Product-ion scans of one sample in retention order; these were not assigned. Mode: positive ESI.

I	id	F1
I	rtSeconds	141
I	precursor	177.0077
95.009 [1.000]
104.015 [0.443]
86.004 [0.358]
96.007 [0.312]
116.007 [0.238]
86.994 [0.161]
117.003 [0.140]
125.011 [0.138]
105.014 [0.134]
126.010 [0.106]
97.006 [0.095]
147.007 [0.094]
146.008 [0.084]
87.998 [0.065]

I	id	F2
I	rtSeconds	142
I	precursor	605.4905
545.492 [1.000]
170.958 [0.963]
152.949 [0.432]
575.487 [0.243]
545.993 [0.191]
546.493 [0.190]
155.931 [0.178]
137.922 [0.166]
188.967 [0.155]
566.483 [0.118]
565.955 [0.096]
544.491 [0.093]
171.960 [0.087]
453.946 [0.085]

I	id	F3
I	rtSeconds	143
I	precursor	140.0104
99.004 [1.000]
97.007 [0.713]
78.996 [0.492]
95.999 [0.285]
88.990 [0.224]
124.962 [0.224]
122.967 [0.223]
110.011 [0.221]
124.996 [0.166]
77.990 [0.146]
80.008 [0.145]
119.015 [0.139]
96.884 [0.136]
118.005 [0.124]

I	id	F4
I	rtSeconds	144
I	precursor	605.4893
170.958 [1.000]
545.490 [0.669]
152.948 [0.324]
575.490 [0.212]
545.990 [0.209]
155.934 [0.185]
188.970 [0.181]
123.993 [0.100]
575.995 [0.091]
566.490 [0.085]
137.924 [0.082]
301.070 [0.080]
173.944 [0.073]
95.012 [0.064]

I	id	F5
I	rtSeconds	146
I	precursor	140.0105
97.008 [1.000]
99.003 [0.698]
78.995 [0.356]
80.992 [0.355]
110.006 [0.298]
127.946 [0.248]
89.995 [0.212]
125.975 [0.203]
124.965 [0.198]
120.018 [0.167]
96.005 [0.160]
106.957 [0.152]
93.988 [0.150]
122.966 [0.142]

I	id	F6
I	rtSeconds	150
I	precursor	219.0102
159.008 [1.000]
143.984 [0.271]
143.932 [0.126]
140.994 [0.112]
219.013 [0.104]
145.977 [0.101]
157.012 [0.087]
194.989 [0.065]
125.974 [0.063]
133.913 [0.058]
158.961 [0.054]
97.009 [0.050]
110.986 [0.043]
188.008 [0.041]

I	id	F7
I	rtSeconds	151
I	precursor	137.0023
95.009 [1.000]
95.999 [0.733]
86.992 [0.674]
104.015 [0.384]
77.988 [0.274]
86.003 [0.193]
116.006 [0.106]
125.011 [0.091]
87.991 [0.053]
120.968 [0.052]
76.996 [0.052]
102.952 [0.048]
116.994 [0.046]
105.018 [0.044]

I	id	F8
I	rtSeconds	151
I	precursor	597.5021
528.497 [1.000]
519.494 [0.225]
537.505 [0.165]
528.995 [0.160]
565.966 [0.101]
154.986 [0.090]
507.500 [0.087]
529.495 [0.080]
136.975 [0.067]
538.005 [0.065]
520.015 [0.056]
95.010 [0.050]
498.488 [0.049]
545.956 [0.043]

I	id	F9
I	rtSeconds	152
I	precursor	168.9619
101.003 [1.000]
109.014 [0.430]
90.906 [0.407]
100.001 [0.398]
102.000 [0.385]
102.999 [0.346]
110.010 [0.343]
159.004 [0.230]
139.018 [0.215]
92.987 [0.199]
118.021 [0.192]
79.004 [0.185]
114.027 [0.149]
108.018 [0.135]

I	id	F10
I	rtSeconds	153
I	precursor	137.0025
95.009 [1.000]
86.993 [0.683]
104.015 [0.527]
96.000 [0.509]
86.003 [0.352]
77.988 [0.203]
116.006 [0.101]
116.995 [0.096]
97.004 [0.081]
87.929 [0.076]
87.999 [0.061]
125.012 [0.058]
108.007 [0.047]
105.015 [0.042]

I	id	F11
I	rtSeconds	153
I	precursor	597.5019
528.501 [1.000]
519.493 [0.443]
528.999 [0.318]
565.958 [0.183]
537.508 [0.154]
154.983 [0.139]
395.484 [0.116]
451.497 [0.099]
321.929 [0.097]
528.448 [0.085]
245.935 [0.080]
95.012 [0.077]
519.986 [0.076]
527.978 [0.075]

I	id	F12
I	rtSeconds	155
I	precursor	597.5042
528.497 [1.000]
519.492 [0.233]
507.506 [0.189]
528.998 [0.180]
565.966 [0.141]
529.490 [0.121]
537.508 [0.117]
519.997 [0.116]
172.996 [0.085]
136.973 [0.082]
451.491 [0.074]
154.984 [0.054]
528.430 [0.053]
442.491 [0.051]

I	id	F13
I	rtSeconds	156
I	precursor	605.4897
170.957 [1.000]
545.489 [0.860]
152.947 [0.281]
155.937 [0.261]
575.487 [0.205]
188.968 [0.190]
168.959 [0.146]
172.959 [0.132]
137.924 [0.093]
545.992 [0.084]
154.996 [0.079]
566.484 [0.075]
171.956 [0.068]
250.907 [0.065]

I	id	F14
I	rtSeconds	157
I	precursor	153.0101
97.009 [1.000]
141.015 [0.520]
101.015 [0.516]
118.016 [0.433]
123.008 [0.420]
140.981 [0.396]
74.930 [0.317]
108.988 [0.259]
78.996 [0.225]
104.993 [0.193]
139.000 [0.192]
110.023 [0.164]
100.993 [0.141]
122.971 [0.106]

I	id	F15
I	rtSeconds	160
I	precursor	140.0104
97.008 [1.000]
99.000 [0.799]
78.996 [0.330]
88.992 [0.226]
107.949 [0.152]
120.987 [0.109]
125.975 [0.103]
134.961 [0.089]
124.966 [0.072]

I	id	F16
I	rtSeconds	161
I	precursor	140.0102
97.007 [1.000]
99.004 [0.759]
80.991 [0.437]
124.966 [0.200]
78.996 [0.141]
125.972 [0.133]
88.992 [0.127]
109.979 [0.113]
108.956 [0.100]
125.001 [0.091]
89.942 [0.075]
90.988 [0.073]
79.020 [0.070]
122.979 [0.047]

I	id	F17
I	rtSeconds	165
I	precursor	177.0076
95.009 [1.000]
104.014 [0.548]
96.007 [0.275]
86.003 [0.234]
116.006 [0.214]
86.998 [0.140]
105.014 [0.139]
117.004 [0.135]
147.006 [0.103]
126.009 [0.103]
118.001 [0.094]
125.011 [0.077]
146.008 [0.075]
87.998 [0.071]

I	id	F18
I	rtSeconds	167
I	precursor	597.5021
528.499 [1.000]
519.491 [0.348]
537.502 [0.292]
154.987 [0.244]
507.509 [0.235]
136.974 [0.219]
528.998 [0.169]
172.994 [0.125]
507.992 [0.095]
170.962 [0.089]
519.997 [0.086]
341.932 [0.081]
545.957 [0.080]
319.934 [0.080]

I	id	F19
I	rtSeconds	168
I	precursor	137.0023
95.009 [1.000]
95.998 [0.811]
86.993 [0.601]
104.014 [0.591]
86.004 [0.285]
77.987 [0.267]
116.005 [0.206]
99.007 [0.097]
97.003 [0.079]
125.010 [0.068]
98.000 [0.048]
94.989 [0.045]
79.021 [0.045]
74.014 [0.045]

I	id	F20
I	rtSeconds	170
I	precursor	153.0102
97.009 [1.000]
101.014 [0.395]
78.996 [0.280]
108.989 [0.229]
141.986 [0.215]
74.929 [0.208]
118.017 [0.204]
114.005 [0.097]
123.008 [0.096]
123.975 [0.080]
79.022 [0.076]
120.925 [0.058]
108.963 [0.054]
141.016 [0.052]

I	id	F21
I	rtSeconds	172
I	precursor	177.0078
95.010 [1.000]
104.015 [0.351]
86.004 [0.316]
96.005 [0.268]
116.006 [0.214]
117.004 [0.161]
105.012 [0.134]
86.997 [0.120]
97.004 [0.116]
108.997 [0.096]
118.001 [0.080]
87.996 [0.076]
77.988 [0.075]
147.007 [0.073]

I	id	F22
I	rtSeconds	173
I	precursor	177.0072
95.009 [1.000]
86.003 [0.453]
104.014 [0.448]
116.007 [0.267]
96.007 [0.249]
125.012 [0.199]
117.003 [0.167]
105.013 [0.160]
97.006 [0.159]
86.994 [0.154]
147.006 [0.150]
118.001 [0.078]
77.000 [0.072]
108.996 [0.064]

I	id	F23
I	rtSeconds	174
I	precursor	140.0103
97.007 [1.000]
99.005 [0.680]
117.017 [0.569]
110.982 [0.205]
124.997 [0.175]
129.971 [0.163]
98.000 [0.150]
124.966 [0.150]
88.986 [0.130]
111.006 [0.112]
106.970 [0.111]
108.970 [0.109]
101.993 [0.102]
90.021 [0.097]

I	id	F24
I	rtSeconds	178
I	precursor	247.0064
159.008 [1.000]
186.929 [0.979]
187.002 [0.920]
143.012 [0.633]
143.986 [0.535]
171.906 [0.528]
168.992 [0.401]
140.999 [0.337]
125.002 [0.316]
90.904 [0.260]
168.916 [0.224]
189.915 [0.206]
153.895 [0.148]
108.914 [0.088]

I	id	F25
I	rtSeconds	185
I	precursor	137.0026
95.009 [1.000]
86.993 [0.737]
95.998 [0.579]
104.015 [0.481]
77.988 [0.281]
97.006 [0.197]
86.003 [0.195]
116.007 [0.149]
107.004 [0.085]
76.999 [0.068]
99.007 [0.064]
87.991 [0.048]
87.929 [0.047]
125.012 [0.045]

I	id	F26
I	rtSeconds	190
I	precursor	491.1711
121.065 [1.000]
131.050 [0.629]
103.054 [0.226]
93.072 [0.074]
132.052 [0.072]
181.051 [0.067]
122.069 [0.058]
167.035 [0.039]
91.056 [0.038]
105.044 [0.028]
137.070 [0.024]
151.075 [0.024]
174.100 [0.021]
155.049 [0.021]

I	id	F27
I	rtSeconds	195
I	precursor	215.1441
159.082 [1.000]
95.010 [0.426]
131.088 [0.338]
215.145 [0.284]
104.015 [0.255]
116.005 [0.241]
91.055 [0.191]
129.071 [0.173]
116.062 [0.149]
115.054 [0.147]
144.059 [0.140]
86.004 [0.137]
117.003 [0.116]
125.011 [0.111]

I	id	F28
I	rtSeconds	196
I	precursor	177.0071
95.009 [1.000]
104.014 [0.668]
96.006 [0.303]
86.004 [0.273]
116.006 [0.247]
117.002 [0.169]
125.012 [0.153]
97.005 [0.148]
86.998 [0.134]
105.013 [0.133]
118.001 [0.129]
126.008 [0.085]
147.006 [0.076]
87.997 [0.070]

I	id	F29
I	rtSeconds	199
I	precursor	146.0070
95.010 [1.000]
86.993 [0.673]
134.920 [0.498]
95.999 [0.467]
104.014 [0.418]
86.006 [0.230]
90.948 [0.207]
124.994 [0.190]
105.007 [0.146]
135.927 [0.144]
76.992 [0.112]
87.997 [0.102]
86.109 [0.100]
115.986 [0.093]

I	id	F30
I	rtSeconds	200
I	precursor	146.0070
95.010 [1.000]
104.016 [0.719]
86.004 [0.701]
86.991 [0.586]
96.001 [0.467]
134.922 [0.256]
116.005 [0.211]
116.906 [0.196]
87.995 [0.172]
107.999 [0.158]
100.942 [0.146]
125.015 [0.143]
99.004 [0.129]
77.991 [0.127]

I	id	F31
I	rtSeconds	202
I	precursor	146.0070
95.998 [1.000]
95.009 [0.979]
116.006 [0.461]
90.948 [0.456]
77.986 [0.379]
104.014 [0.366]
134.919 [0.330]
86.005 [0.284]
88.001 [0.229]
125.011 [0.218]
100.944 [0.204]
91.947 [0.181]
87.005 [0.176]
72.939 [0.165]

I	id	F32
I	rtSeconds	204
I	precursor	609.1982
316.096 [1.000]
334.106 [0.289]
317.097 [0.150]
335.107 [0.042]
520.509 [0.037]
221.102 [0.035]
249.096 [0.035]
170.957 [0.034]
214.991 [0.033]
317.202 [0.032]
415.742 [0.031]
533.188 [0.031]
215.147 [0.031]
490.685 [0.030]

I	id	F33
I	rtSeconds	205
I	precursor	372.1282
249.092 [1.000]
191.087 [0.469]
219.082 [0.383]
294.115 [0.268]
250.097 [0.171]
236.116 [0.107]
192.088 [0.079]
193.105 [0.074]
220.083 [0.059]
190.965 [0.048]
202.078 [0.046]
207.084 [0.041]
203.089 [0.040]
205.064 [0.032]

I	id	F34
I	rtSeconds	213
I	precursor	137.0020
95.010 [1.000]
96.001 [0.755]
86.993 [0.493]
104.016 [0.480]
86.004 [0.191]
116.006 [0.140]
122.075 [0.091]
118.950 [0.080]
76.998 [0.067]
129.008 [0.063]
107.016 [0.060]
87.037 [0.059]
87.923 [0.055]
77.987 [0.054]

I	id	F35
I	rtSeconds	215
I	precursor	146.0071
95.010 [1.000]
104.014 [0.364]
90.947 [0.278]
86.994 [0.260]
95.998 [0.245]
116.006 [0.203]
118.907 [0.183]
77.986 [0.162]
86.003 [0.159]
71.959 [0.144]
134.924 [0.127]
76.998 [0.109]
107.002 [0.094]
82.921 [0.091]

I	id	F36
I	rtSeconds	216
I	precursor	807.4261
415.211 [1.000]
416.216 [0.230]
139.037 [0.167]
239.141 [0.127]
355.191 [0.066]
257.154 [0.055]
417.219 [0.051]
240.149 [0.033]

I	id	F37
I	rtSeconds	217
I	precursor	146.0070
95.008 [1.000]
86.993 [0.364]
95.999 [0.301]
116.004 [0.217]
124.989 [0.196]
88.970 [0.100]
104.013 [0.100]
70.955 [0.096]
120.971 [0.094]
86.002 [0.093]
77.983 [0.089]
92.905 [0.080]
90.947 [0.080]
138.914 [0.075]

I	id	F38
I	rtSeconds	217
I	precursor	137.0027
95.009 [1.000]
86.994 [0.788]
95.999 [0.559]
77.987 [0.324]
86.003 [0.285]
104.014 [0.278]
116.005 [0.178]
97.004 [0.128]
109.988 [0.078]
108.008 [0.066]
102.958 [0.044]
95.060 [0.038]
107.113 [0.035]
79.021 [0.034]

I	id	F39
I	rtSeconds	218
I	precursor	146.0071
95.009 [1.000]
86.994 [0.620]
104.015 [0.557]
96.000 [0.545]
116.005 [0.482]
135.923 [0.276]
90.949 [0.273]
136.922 [0.263]
100.945 [0.192]
118.903 [0.179]
125.014 [0.152]
116.910 [0.150]
109.986 [0.137]
77.002 [0.125]

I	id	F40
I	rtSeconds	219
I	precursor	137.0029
95.998 [1.000]
95.010 [0.782]
86.993 [0.659]
104.015 [0.466]
77.987 [0.321]
86.003 [0.225]
116.006 [0.084]
125.013 [0.070]
78.994 [0.069]
90.001 [0.068]
102.953 [0.055]
78.013 [0.050]
75.939 [0.048]
77.964 [0.044]

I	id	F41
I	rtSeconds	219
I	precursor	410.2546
217.162 [1.000]
95.086 [0.901]
123.081 [0.326]
161.098 [0.287]
218.165 [0.211]
235.168 [0.191]
147.117 [0.171]
333.209 [0.160]
147.083 [0.156]
137.099 [0.127]
199.149 [0.121]
133.099 [0.106]
175.110 [0.100]
134.999 [0.090]

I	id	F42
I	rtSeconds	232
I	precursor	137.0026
95.009 [1.000]
95.998 [0.908]
86.993 [0.785]
104.015 [0.628]
86.003 [0.449]
77.986 [0.268]
125.013 [0.170]
97.000 [0.169]
87.993 [0.155]
118.005 [0.148]
77.000 [0.097]
125.990 [0.085]
127.008 [0.081]
103.992 [0.075]

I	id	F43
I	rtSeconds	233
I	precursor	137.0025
95.999 [1.000]
95.010 [0.869]
104.014 [0.669]
86.993 [0.544]
86.001 [0.174]
77.987 [0.146]
107.995 [0.083]
109.009 [0.080]
125.007 [0.080]
104.961 [0.072]
97.006 [0.054]
102.953 [0.048]
76.997 [0.043]
120.981 [0.042]

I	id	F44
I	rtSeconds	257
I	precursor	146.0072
95.010 [1.000]
88.000 [0.450]
91.977 [0.412]
104.013 [0.402]
116.921 [0.355]
86.002 [0.302]
95.995 [0.292]
99.002 [0.292]
100.077 [0.250]
137.924 [0.220]
114.913 [0.216]
134.917 [0.190]
122.965 [0.144]

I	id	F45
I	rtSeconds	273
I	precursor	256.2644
256.266 [1.000]
178.949 [0.195]
102.093 [0.072]
171.000 [0.060]
172.166 [0.044]
88.078 [0.039]
238.979 [0.039]
246.906 [0.037]
153.123 [0.035]
79.023 [0.032]
172.989 [0.031]
237.162 [0.031]
192.923 [0.028]
189.114 [0.027]

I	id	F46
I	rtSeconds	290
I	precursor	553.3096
363.173 [1.000]
251.047 [0.767]
419.237 [0.601]
307.110 [0.490]
475.300 [0.302]
364.176 [0.198]
308.116 [0.153]
252.052 [0.089]
420.242 [0.078]
79.021 [0.065]
225.041 [0.064]
476.302 [0.058]
299.063 [0.057]
371.097 [0.053]

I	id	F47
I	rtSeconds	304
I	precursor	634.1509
634.156 [1.000]
286.015 [0.028]
367.169 [0.025]
437.189 [0.019]
300.068 [0.017]
242.030 [0.014]
151.023 [0.013]
327.081 [0.013]
172.029 [0.013]
373.112 [0.012]
225.060 [0.012]
354.177 [0.012]
477.318 [0.012]
525.025 [0.012]

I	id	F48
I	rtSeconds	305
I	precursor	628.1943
299.060 [1.000]
225.043 [0.952]
355.072 [0.811]
285.008 [0.486]
371.103 [0.446]
223.062 [0.423]
359.029 [0.325]
300.063 [0.293]
356.073 [0.267]
73.046 [0.246]
286.013 [0.235]
149.048 [0.218]
91.057 [0.197]
167.061 [0.146]

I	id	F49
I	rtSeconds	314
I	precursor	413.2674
301.144 [1.000]
119.085 [0.720]
92.950 [0.380]
298.674 [0.350]
254.186 [0.316]
157.017 [0.312]
93.073 [0.310]
259.898 [0.310]
116.974 [0.302]
131.059 [0.290]
213.912 [0.251]
290.887 [0.247]
240.900 [0.217]
372.150 [0.213]

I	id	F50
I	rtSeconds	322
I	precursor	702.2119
355.073 [1.000]
299.062 [0.995]
225.045 [0.863]
285.010 [0.594]
223.064 [0.558]
371.103 [0.541]
359.030 [0.504]
429.091 [0.424]
91.058 [0.316]
445.123 [0.312]
73.046 [0.240]
167.057 [0.238]
300.063 [0.178]
297.083 [0.166]

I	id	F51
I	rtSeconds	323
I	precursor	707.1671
707.172 [1.000]
225.046 [0.025]
73.044 [0.024]
381.304 [0.024]
236.153 [0.021]
357.066 [0.021]
699.096 [0.020]
269.003 [0.019]
135.008 [0.018]
437.197 [0.016]
289.004 [0.015]
440.199 [0.015]
284.816 [0.014]
299.062 [0.014]

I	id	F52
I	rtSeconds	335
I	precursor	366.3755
284.297 [1.000]
366.374 [0.504]
285.298 [0.114]
88.076 [0.061]
102.088 [0.043]
284.340 [0.021]
284.252 [0.021]
200.216 [0.020]

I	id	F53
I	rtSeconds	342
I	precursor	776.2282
299.063 [1.000]
355.070 [0.742]
225.044 [0.615]
285.011 [0.493]
371.103 [0.456]
91.058 [0.359]
359.029 [0.337]
223.065 [0.321]
429.092 [0.240]
167.057 [0.237]
356.070 [0.174]
301.061 [0.170]
73.045 [0.145]
281.052 [0.140]

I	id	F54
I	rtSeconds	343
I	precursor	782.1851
782.194 [1.000]
359.068 [0.052]
299.061 [0.043]
130.160 [0.042]
587.545 [0.041]
375.113 [0.039]
301.047 [0.038]
107.968 [0.037]
133.995 [0.034]
300.068 [0.033]
200.865 [0.032]
216.931 [0.031]
118.090 [0.031]
356.065 [0.031]

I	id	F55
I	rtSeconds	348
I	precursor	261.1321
261.132 [1.000]
228.895 [0.100]
251.913 [0.085]
133.068 [0.082]
170.999 [0.078]
161.097 [0.070]
154.947 [0.057]
245.151 [0.054]
118.089 [0.051]
219.098 [0.049]
92.945 [0.046]
230.156 [0.044]
188.035 [0.043]
133.970 [0.042]

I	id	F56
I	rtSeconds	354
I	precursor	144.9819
121.966 [1.000]
131.962 [0.221]
100.950 [0.103]
122.972 [0.068]
90.935 [0.054]
123.940 [0.051]

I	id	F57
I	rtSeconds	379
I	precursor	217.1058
217.105 [1.000]
90.979 [0.134]
111.043 [0.083]
82.944 [0.082]
116.977 [0.081]
200.103 [0.079]
95.047 [0.076]
143.937 [0.064]
130.917 [0.063]
175.973 [0.060]
161.081 [0.054]
80.947 [0.051]
153.943 [0.047]
156.928 [0.047]

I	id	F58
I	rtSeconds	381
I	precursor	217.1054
217.104 [1.000]
80.945 [0.307]
164.129 [0.119]
112.912 [0.075]
149.082 [0.064]
136.088 [0.045]

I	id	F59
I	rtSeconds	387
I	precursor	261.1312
261.130 [1.000]
170.999 [0.268]
154.947 [0.112]
179.109 [0.094]
156.967 [0.088]
152.956 [0.067]
189.009 [0.065]
83.051 [0.062]
194.108 [0.059]
238.004 [0.058]
152.980 [0.057]
145.064 [0.055]
122.920 [0.055]
175.113 [0.051]

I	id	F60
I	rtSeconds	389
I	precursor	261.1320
261.132 [1.000]
170.996 [0.148]
124.934 [0.058]
140.950 [0.055]
176.001 [0.054]
189.013 [0.053]
79.022 [0.052]
122.052 [0.051]
194.013 [0.049]
161.098 [0.049]
80.951 [0.038]
162.088 [0.037]
164.111 [0.036]
119.085 [0.035]

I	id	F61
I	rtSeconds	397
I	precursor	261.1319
261.132 [1.000]
92.948 [0.065]
194.015 [0.054]
238.887 [0.053]
189.013 [0.043]
122.923 [0.033]
170.990 [0.033]
131.054 [0.030]
110.954 [0.030]
193.013 [0.029]
157.079 [0.028]
146.073 [0.026]
245.152 [0.025]
107.048 [0.023]

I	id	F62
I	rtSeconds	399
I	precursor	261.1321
261.134 [1.000]
79.023 [0.197]
170.997 [0.131]
156.960 [0.083]
161.091 [0.075]
130.070 [0.063]
144.060 [0.061]
132.054 [0.054]
107.968 [0.047]
116.978 [0.046]
179.112 [0.046]
84.047 [0.043]
107.050 [0.043]
119.082 [0.042]

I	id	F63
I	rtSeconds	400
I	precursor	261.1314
261.132 [1.000]
170.998 [0.172]
146.071 [0.126]
189.095 [0.116]
74.932 [0.102]
92.946 [0.100]
251.907 [0.092]
194.011 [0.089]
162.094 [0.070]
131.965 [0.064]
188.116 [0.063]
150.101 [0.058]
143.083 [0.054]
111.047 [0.053]

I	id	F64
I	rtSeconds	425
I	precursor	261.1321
261.132 [1.000]
170.999 [0.077]
146.065 [0.075]
228.893 [0.069]
147.076 [0.066]
116.966 [0.064]
206.090 [0.061]
105.070 [0.052]
128.063 [0.052]
123.044 [0.047]
161.098 [0.043]
154.949 [0.042]
157.985 [0.041]
136.077 [0.039]

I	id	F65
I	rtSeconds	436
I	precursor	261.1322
261.132 [1.000]
133.065 [0.138]
128.066 [0.060]
206.124 [0.057]
170.995 [0.051]
228.893 [0.049]
251.921 [0.045]
220.872 [0.041]
152.986 [0.039]
121.966 [0.035]
104.051 [0.034]
121.062 [0.034]
105.047 [0.032]
93.069 [0.030]

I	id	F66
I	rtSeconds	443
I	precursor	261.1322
261.132 [1.000]
170.997 [0.118]
189.094 [0.046]
194.011 [0.045]
161.094 [0.044]
93.959 [0.042]
153.997 [0.040]
147.079 [0.039]
217.159 [0.039]
106.078 [0.035]
190.105 [0.034]
85.939 [0.033]
164.075 [0.032]
121.065 [0.031]

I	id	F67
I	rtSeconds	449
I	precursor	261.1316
261.132 [1.000]
194.010 [0.080]
170.993 [0.072]
119.085 [0.051]
105.073 [0.049]
235.085 [0.045]
210.865 [0.042]
107.049 [0.041]
145.073 [0.036]
133.063 [0.034]
161.098 [0.032]
75.936 [0.032]
118.075 [0.030]
115.054 [0.021]

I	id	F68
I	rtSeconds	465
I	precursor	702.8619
226.952 [1.000]
158.966 [0.463]
90.976 [0.408]
362.930 [0.264]
430.912 [0.238]
294.940 [0.092]
227.958 [0.059]
498.899 [0.028]
431.912 [0.026]
159.967 [0.025]

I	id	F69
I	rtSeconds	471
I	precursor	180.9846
152.953 [1.000]
79.020 [0.467]
136.953 [0.390]
108.957 [0.282]
121.935 [0.281]
153.963 [0.274]
117.945 [0.230]
119.954 [0.229]
135.959 [0.201]
84.956 [0.191]
93.957 [0.190]
120.926 [0.190]
122.942 [0.184]
111.964 [0.174]

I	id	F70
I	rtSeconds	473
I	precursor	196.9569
134.957 [1.000]
90.950 [0.247]
150.957 [0.231]
108.962 [0.219]
152.969 [0.209]
163.959 [0.109]
133.965 [0.107]
71.951 [0.105]
100.941 [0.100]
101.922 [0.095]
168.963 [0.094]
85.951 [0.089]
136.947 [0.089]
101.945 [0.088]

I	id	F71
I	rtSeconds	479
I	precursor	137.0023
95.010 [1.000]
95.999 [0.842]
86.993 [0.732]
104.015 [0.421]
86.003 [0.253]
116.006 [0.253]
77.988 [0.226]
125.013 [0.093]
107.990 [0.064]
97.002 [0.061]
120.967 [0.045]
117.001 [0.044]
70.978 [0.042]
100.007 [0.041]

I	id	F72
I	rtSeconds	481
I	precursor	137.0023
95.009 [1.000]
86.993 [0.880]
96.000 [0.707]
104.014 [0.489]
86.004 [0.293]
77.988 [0.241]
116.006 [0.122]
125.011 [0.092]
88.001 [0.087]
99.006 [0.061]
102.953 [0.056]
97.004 [0.037]
120.964 [0.035]
108.013 [0.031]

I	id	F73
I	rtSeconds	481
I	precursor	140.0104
97.009 [1.000]
99.004 [0.509]
124.966 [0.289]
78.990 [0.240]
98.004 [0.194]
106.010 [0.167]
119.013 [0.153]
80.993 [0.126]
122.020 [0.116]
88.002 [0.109]
81.014 [0.099]
107.949 [0.099]
90.877 [0.098]
80.981 [0.075]

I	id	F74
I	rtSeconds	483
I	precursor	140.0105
97.008 [1.000]
99.004 [0.571]
122.986 [0.224]
124.963 [0.180]
79.000 [0.111]
80.990 [0.103]
117.016 [0.090]
106.954 [0.078]
92.989 [0.073]
101.991 [0.069]
95.010 [0.062]
119.013 [0.061]
110.007 [0.056]
127.951 [0.055]

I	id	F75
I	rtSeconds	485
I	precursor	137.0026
95.009 [1.000]
86.993 [0.794]
95.998 [0.750]
86.003 [0.435]
104.015 [0.404]
116.007 [0.235]
77.988 [0.214]
125.010 [0.084]
88.000 [0.069]
76.995 [0.054]
108.014 [0.048]
117.005 [0.044]
108.956 [0.043]
97.000 [0.042]

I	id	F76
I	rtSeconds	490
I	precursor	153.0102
97.008 [1.000]
78.996 [0.270]
90.948 [0.213]
141.017 [0.189]
79.022 [0.164]
123.009 [0.161]
101.014 [0.129]
140.981 [0.128]
108.990 [0.118]
104.994 [0.107]
120.942 [0.102]
110.018 [0.095]
141.987 [0.083]
108.949 [0.083]

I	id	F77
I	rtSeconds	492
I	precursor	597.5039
528.498 [1.000]
519.490 [0.212]
529.004 [0.194]
537.508 [0.181]
451.488 [0.159]
395.486 [0.127]
498.499 [0.111]
565.968 [0.105]
507.506 [0.097]
154.983 [0.084]
95.011 [0.070]
321.930 [0.065]
529.496 [0.058]
172.997 [0.057]

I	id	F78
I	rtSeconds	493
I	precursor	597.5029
528.501 [1.000]
519.492 [0.310]
529.002 [0.270]
537.501 [0.185]
519.996 [0.184]
154.986 [0.135]
172.998 [0.134]
565.963 [0.120]
442.492 [0.104]
395.485 [0.096]
175.992 [0.090]
529.498 [0.084]
451.491 [0.084]
170.958 [0.079]

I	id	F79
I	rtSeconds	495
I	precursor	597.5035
528.498 [1.000]
519.494 [0.317]
529.002 [0.181]
537.506 [0.151]
172.995 [0.106]
545.486 [0.089]
565.969 [0.079]
507.501 [0.076]
395.487 [0.062]
247.933 [0.060]
321.931 [0.054]
529.500 [0.053]
95.010 [0.051]
540.013 [0.051]

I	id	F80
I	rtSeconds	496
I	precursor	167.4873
134.956 [1.000]
100.002 [0.724]
101.999 [0.715]
108.017 [0.542]
134.921 [0.413]
152.968 [0.351]
109.006 [0.281]
90.947 [0.247]
72.937 [0.174]
116.910 [0.170]
138.992 [0.169]
119.930 [0.168]
150.952 [0.155]
152.929 [0.150]

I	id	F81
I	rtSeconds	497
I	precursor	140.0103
97.005 [1.000]
99.003 [0.975]
78.996 [0.816]
124.965 [0.448]
80.990 [0.346]
77.955 [0.179]
89.989 [0.167]
122.021 [0.149]
125.976 [0.142]
90.946 [0.129]
122.954 [0.126]
124.984 [0.124]
88.001 [0.116]
79.026 [0.109]

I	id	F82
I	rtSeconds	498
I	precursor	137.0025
95.999 [1.000]
95.010 [0.764]
86.993 [0.675]
86.003 [0.577]
104.016 [0.503]
77.989 [0.325]
87.928 [0.154]
116.007 [0.151]
108.012 [0.122]
76.993 [0.118]
99.007 [0.112]
125.012 [0.094]
97.005 [0.083]
77.931 [0.068]

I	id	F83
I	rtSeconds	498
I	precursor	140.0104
99.005 [1.000]
78.996 [0.743]
97.006 [0.439]
108.998 [0.413]
124.965 [0.250]
122.985 [0.218]
80.967 [0.215]
106.991 [0.210]
101.977 [0.205]
110.012 [0.190]
120.025 [0.179]
104.957 [0.167]
80.020 [0.150]
79.021 [0.140]

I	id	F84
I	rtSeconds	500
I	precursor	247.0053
159.007 [1.000]
187.003 [0.694]
186.929 [0.388]
143.012 [0.381]
168.992 [0.344]
143.983 [0.321]
168.915 [0.276]
171.904 [0.215]
153.896 [0.205]
140.995 [0.197]
90.905 [0.192]
125.002 [0.167]
97.004 [0.068]
173.901 [0.067]

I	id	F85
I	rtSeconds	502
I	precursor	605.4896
170.958 [1.000]
545.488 [0.978]
152.949 [0.300]
575.489 [0.242]
545.994 [0.232]
155.935 [0.150]
188.968 [0.145]
247.932 [0.136]
565.963 [0.131]
137.923 [0.093]
546.484 [0.078]
172.956 [0.076]
168.963 [0.075]
173.944 [0.062]

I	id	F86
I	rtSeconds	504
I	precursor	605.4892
170.959 [1.000]
545.489 [0.860]
152.948 [0.574]
137.922 [0.159]
545.976 [0.155]
575.496 [0.145]
188.968 [0.141]
155.935 [0.113]
566.494 [0.101]
546.484 [0.099]
565.967 [0.092]
536.493 [0.082]
321.930 [0.077]
173.943 [0.076]

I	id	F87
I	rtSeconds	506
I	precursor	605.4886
170.958 [1.000]
545.490 [0.594]
152.948 [0.447]
575.492 [0.193]
565.965 [0.165]
188.970 [0.163]
155.936 [0.147]
546.488 [0.143]
545.987 [0.135]
566.488 [0.134]
168.959 [0.101]
171.961 [0.078]
247.931 [0.073]
137.924 [0.065]

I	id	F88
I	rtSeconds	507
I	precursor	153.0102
97.008 [1.000]
140.982 [0.809]
90.947 [0.471]
141.016 [0.416]
90.981 [0.324]
101.014 [0.312]
78.995 [0.288]
109.010 [0.287]
108.989 [0.274]
123.009 [0.263]
110.018 [0.222]
150.955 [0.174]
138.998 [0.151]
123.979 [0.148]

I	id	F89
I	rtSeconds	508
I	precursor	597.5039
528.498 [1.000]
519.500 [0.252]
173.002 [0.127]
529.492 [0.101]
529.006 [0.100]
433.951 [0.085]
154.988 [0.083]
537.494 [0.080]
565.963 [0.078]
507.507 [0.076]
442.484 [0.075]
538.006 [0.073]
152.949 [0.064]
545.956 [0.062]

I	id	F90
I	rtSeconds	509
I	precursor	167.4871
134.957 [1.000]
100.002 [0.607]
108.015 [0.514]
102.000 [0.488]
134.921 [0.474]
97.007 [0.429]
152.966 [0.398]
109.013 [0.358]
79.001 [0.306]
100.990 [0.259]
157.014 [0.212]
128.949 [0.199]
79.021 [0.190]
87.908 [0.182]

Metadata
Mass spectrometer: Maxis II HD Bruker q-TOF
Preparation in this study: Pooled natural product standards from 96-well plates; single LC method for both polarities; Maxis II HD Bruker q-TOF, positive ESI, data-dependent MS/MS.
Run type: standard
Project: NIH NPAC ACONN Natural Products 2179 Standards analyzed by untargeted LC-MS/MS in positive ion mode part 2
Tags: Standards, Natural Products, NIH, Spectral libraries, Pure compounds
